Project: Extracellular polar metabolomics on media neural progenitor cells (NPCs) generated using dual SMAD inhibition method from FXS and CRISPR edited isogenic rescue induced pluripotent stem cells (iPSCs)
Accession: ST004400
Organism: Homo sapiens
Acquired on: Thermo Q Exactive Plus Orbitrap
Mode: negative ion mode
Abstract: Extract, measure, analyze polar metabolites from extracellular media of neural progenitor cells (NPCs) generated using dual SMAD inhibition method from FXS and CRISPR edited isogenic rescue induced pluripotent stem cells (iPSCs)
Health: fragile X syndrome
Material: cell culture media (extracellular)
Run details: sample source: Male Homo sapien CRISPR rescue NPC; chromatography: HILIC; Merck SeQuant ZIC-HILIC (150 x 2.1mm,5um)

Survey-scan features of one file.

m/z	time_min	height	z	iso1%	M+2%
125.034	8.17	1.2e6	-	-	-
133.050	8.17	1.0e6	-	-	-
120.055	8.17	9.6e5	-	-	-
130.040	8.17	9.5e5	-	-	-
121.040	8.17	9.4e5	-	-	-
307.115	8.18	1.9e6	1	12	5
145.061	8.20	2.8e8	1	6	1
94.979	8.20	2.9e7	-	-	-
124.006	8.20	8.6e6	1	3	5
131.045	8.20	2.8e6	-	-	-
146.058	8.20	2.1e6	-	-	-
129.037	8.20	1.6e6	-	-	-
101.071	8.20	1.4e6	-	-	-
133.013	8.22	2.1e6	-	-	-
167.043	8.22	8.8e5	-	-	-
290.088	8.23	2.8e6	1	12	-
128.034	8.24	3.0e7	-	-	-
109.039	8.24	3.2e6	1	6	-
107.035	8.27	4.9e6	-	-	-
125.023	8.27	2.3e6	-	-	-
101.071	8.27	1.4e6	-	-	-
113.034	8.27	1.3e6	-	-	-
145.066	8.27	1.2e6	-	-	-
91.029	8.27	9.3e5	-	-	-
466.124	8.30	2.0e6	1	16	3
319.027	8.32	1.7e6	-	-	-
131.045	8.34	1.1e7	1	5	-
113.034	8.34	2.0e6	1	5	-
114.018	8.34	9.5e5	-	-	-
487.178	8.34	1.4e7	1	20	-
96.976	8.39	1.0e6	-	-	-
341.109	8.39	4.4e6	1	14	3
473.163	8.39	2.6e6	1	18	-
94.979	8.41	2.3e7	-	-	-
377.086	8.41	1.4e6	1	14	33
83.024	8.41	1.2e6	-	-	-
145.051	8.41	1.1e6	-	-	-
107.035	8.53	3.1e6	-	-	-
154.946	8.53	3.1e6	-	-	-
126.935	8.53	1.1e6	-	-	-
